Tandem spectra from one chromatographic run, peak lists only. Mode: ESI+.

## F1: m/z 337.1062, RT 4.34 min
{"data": [[215.9856,999],[197.9758,887],[101.9509,439],[179.9651,431],[119.9620,313],[155.9839,121],[137.9699,118],[257.9810,107],[198.9790,107],[182.9502,84],[217.9795,76],[164.9269,55],[335.1838,53]]}

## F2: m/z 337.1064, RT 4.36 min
{"data": [[197.9755,999],[215.9856,963],[101.9503,697],[179.9655,575],[119.9619,227],[308.0909,216],[217.9818,119],[155.9810,111],[177.0575,107],[147.0471,105],[216.9913,96],[257.9771,76],[199.9751,71],[275.9901,62]]}

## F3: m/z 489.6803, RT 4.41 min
{"data": [[342.1190,999],[328.1037,300],[333.1151,296],[343.1219,140],[268.0970,112],[489.6803,101],[314.0878,95],[319.0991,61],[334.1156,41]]}

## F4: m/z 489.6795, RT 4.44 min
{"data": [[342.1198,999],[333.1146,265],[328.1028,245],[268.0978,113],[343.1226,99],[433.0955,98],[314.0880,97],[489.6801,90],[336.1234,57],[388.1070,46]]}

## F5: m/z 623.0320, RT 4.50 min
{"data": [[623.0319,999],[540.0065,814],[477.9896,289],[558.0168,285],[475.9951,171],[393.9716,158],[455.9880,141],[415.9746,105],[541.0082,95],[413.9774,94],[336.1223,81],[331.9547,74],[351.9599,65],[353.9561,50]]}

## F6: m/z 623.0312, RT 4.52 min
{"data": [[623.0319,999],[540.0059,822],[477.9897,363],[558.0178,290],[475.9938,163],[393.9705,142],[455.9883,128],[415.9731,117],[413.9786,113],[541.0104,96],[331.9555,72],[351.9608,61],[336.1229,54],[289.9446,54]]}

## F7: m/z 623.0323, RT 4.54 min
{"data": [[623.0321,999],[540.0061,882],[477.9890,340],[558.0173,258],[475.9943,185],[393.9723,166],[455.9867,140],[413.9773,129],[331.9530,101],[415.9708,98],[541.0080,97],[336.1235,84],[351.9610,62],[289.9440,61]]}

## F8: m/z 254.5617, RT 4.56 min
{"data": [[152.9900,999],[134.9795,647],[212.1090,407],[101.9482,277],[181.0199,249],[170.9984,247],[119.9604,177],[197.9746,154],[170.9138,153],[79.0222,143],[190.0480,140],[150.9481,130],[116.9863,126]]}

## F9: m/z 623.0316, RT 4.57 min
{"data": [[623.0317,999],[540.0066,895],[558.0178,333],[477.9899,326],[475.9947,210],[393.9716,175],[455.9888,169],[415.9731,130],[413.9773,120],[336.1232,98],[541.0084,97],[331.9552,89],[351.9609,81],[559.0177,54]]}

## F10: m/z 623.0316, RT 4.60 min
{"data": [[623.0326,999],[540.0062,849],[558.0172,352],[477.9898,330],[475.9945,207],[455.9869,176],[393.9724,171],[413.9774,121],[415.9735,117],[541.0091,117],[331.9536,108],[351.9616,71],[289.9442,64],[336.1213,59]]}

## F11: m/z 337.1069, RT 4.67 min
{"data": [[215.9855,999],[197.9768,821],[179.9644,361],[101.9503,343],[308.0891,172],[119.9611,163],[137.9701,127],[155.9811,58],[309.0936,54],[115.0401,52],[198.9757,48],[95.0890,46]]}

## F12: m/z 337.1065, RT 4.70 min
{"data": [[197.9758,999],[215.9858,723],[101.9505,498],[179.9644,478],[137.9716,162],[119.9612,157],[155.9823,97],[308.0902,90],[275.9922,72],[309.0956,72],[217.9835,65],[257.9739,60],[199.9692,57]]}

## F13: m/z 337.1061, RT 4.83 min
{"data": [[215.9860,999],[197.9751,761],[179.9639,557],[101.9512,448],[119.9609,161],[164.9440,109],[182.9509,108],[137.9761,93],[308.0842,93],[147.1152,86],[107.0882,84]]}

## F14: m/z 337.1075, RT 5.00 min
{"data": [[215.9864,999],[197.9764,672],[179.9633,193],[101.9508,183],[308.0897,145],[275.9916,76],[107.9690,65]]}

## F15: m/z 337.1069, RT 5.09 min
{"data": [[215.9863,999],[197.9749,476],[179.9653,287],[257.9794,252],[81.0712,125],[308.0914,119],[217.9909,109],[101.9528,106]]}

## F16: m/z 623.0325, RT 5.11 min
{"data": [[623.0324,999],[540.0059,953],[477.9896,329],[558.0167,315],[475.9938,211],[393.9717,186],[455.9878,185],[415.9723,135],[413.9774,106],[331.9537,101],[541.0118,90],[351.9607,79],[457.9839,55],[289.9437,52]]}

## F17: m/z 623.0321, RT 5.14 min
{"data": [[623.0320,999],[540.0059,855],[477.9889,342],[558.0172,328],[475.9928,180],[393.9705,178],[455.9861,166],[413.9763,146],[415.9736,127],[541.0098,110],[331.9533,100],[351.9601,84],[289.9429,76],[457.9828,58]]}

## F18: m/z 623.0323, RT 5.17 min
{"data": [[623.0322,999],[540.0059,984],[477.9887,363],[558.0171,349],[475.9946,194],[455.9884,167],[393.9717,159],[415.9734,141],[413.9780,126],[541.0093,117],[331.9561,104],[351.9617,69],[457.9827,66],[289.9447,60]]}

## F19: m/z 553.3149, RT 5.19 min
{"data": [[363.1734,999],[307.1115,599],[419.2348,268],[364.1781,233],[251.0519,124],[475.2996,118],[308.1170,85],[420.2305,55],[413.2595,48]]}

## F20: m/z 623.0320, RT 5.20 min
{"data": [[623.0320,999],[540.0055,860],[477.9892,352],[558.0164,320],[475.9953,206],[455.9874,152],[393.9712,146],[415.9723,122],[413.9770,121],[541.0095,110],[331.9534,87],[351.9608,70],[289.9426,52],[457.9864,43]]}

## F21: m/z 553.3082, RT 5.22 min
{"data": [[363.1717,999],[307.1096,376],[419.2346,360],[251.0479,252],[364.1790,189],[420.2384,153],[308.1092,90],[475.2957,64],[385.1712,51],[107.9678,48]]}

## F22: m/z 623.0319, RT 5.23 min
{"data": [[623.0317,999],[540.0063,854],[477.9894,392],[558.0163,327],[475.9931,227],[393.9716,185],[455.9879,135],[415.9740,125],[413.9782,112],[331.9545,98],[541.0099,83],[457.9830,63],[289.9442,61],[351.9602,59]]}

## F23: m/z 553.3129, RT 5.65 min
{"data": [[363.1718,999],[307.1121,538],[419.2351,232],[364.1752,202],[251.0519,87],[420.2386,63],[365.1735,50],[475.2953,44],[413.2674,43],[252.0554,42],[476.3041,41]]}

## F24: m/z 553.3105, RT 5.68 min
{"data": [[363.1727,999],[307.1104,634],[419.2344,310],[364.1777,274],[251.0495,178],[420.2416,133],[308.1125,96],[550.6380,41]]}

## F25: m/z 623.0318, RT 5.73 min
{"data": [[623.0320,999],[540.0063,945],[477.9905,359],[558.0165,329],[393.9719,205],[475.9941,197],[455.9874,185],[413.9778,135],[415.9713,129],[331.9530,113],[541.0070,109],[351.9617,73],[289.9426,61],[457.9866,52]]}

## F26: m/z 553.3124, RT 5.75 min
{"data": [[363.1728,999],[307.1108,491],[419.2358,269],[251.0491,218],[364.1774,194],[308.1105,111],[420.2425,79],[475.2917,48],[365.1783,43]]}

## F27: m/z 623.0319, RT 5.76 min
{"data": [[623.0325,999],[540.0060,941],[477.9903,382],[558.0167,347],[475.9943,211],[393.9701,207],[455.9873,202],[415.9715,130],[331.9549,116],[413.9799,116],[541.0106,92],[351.9618,76],[289.9442,55],[457.9868,47]]}

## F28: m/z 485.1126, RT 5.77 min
{"data": [[485.1135,999]]}

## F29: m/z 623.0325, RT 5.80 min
{"data": [[623.0323,999],[540.0064,986],[477.9905,326],[558.0170,313],[475.9940,222],[393.9714,200],[455.9871,167],[413.9762,127],[331.9552,124],[541.0087,123],[415.9738,108],[351.9604,74],[289.9437,60],[559.0192,59]]}

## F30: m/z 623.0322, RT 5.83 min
{"data": [[623.0317,999],[540.0068,894],[477.9897,352],[558.0173,299],[475.9942,181],[393.9708,159],[455.9855,153],[415.9745,116],[413.9763,112],[541.0096,107],[351.9607,81],[331.9555,69],[289.9448,53],[457.9852,49]]}

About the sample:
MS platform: impact HD
This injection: run type: pooled QC
Project: Mixture of 33 substrates commonly found in diet - Stability test
Keywords: chemical standards, food compounds
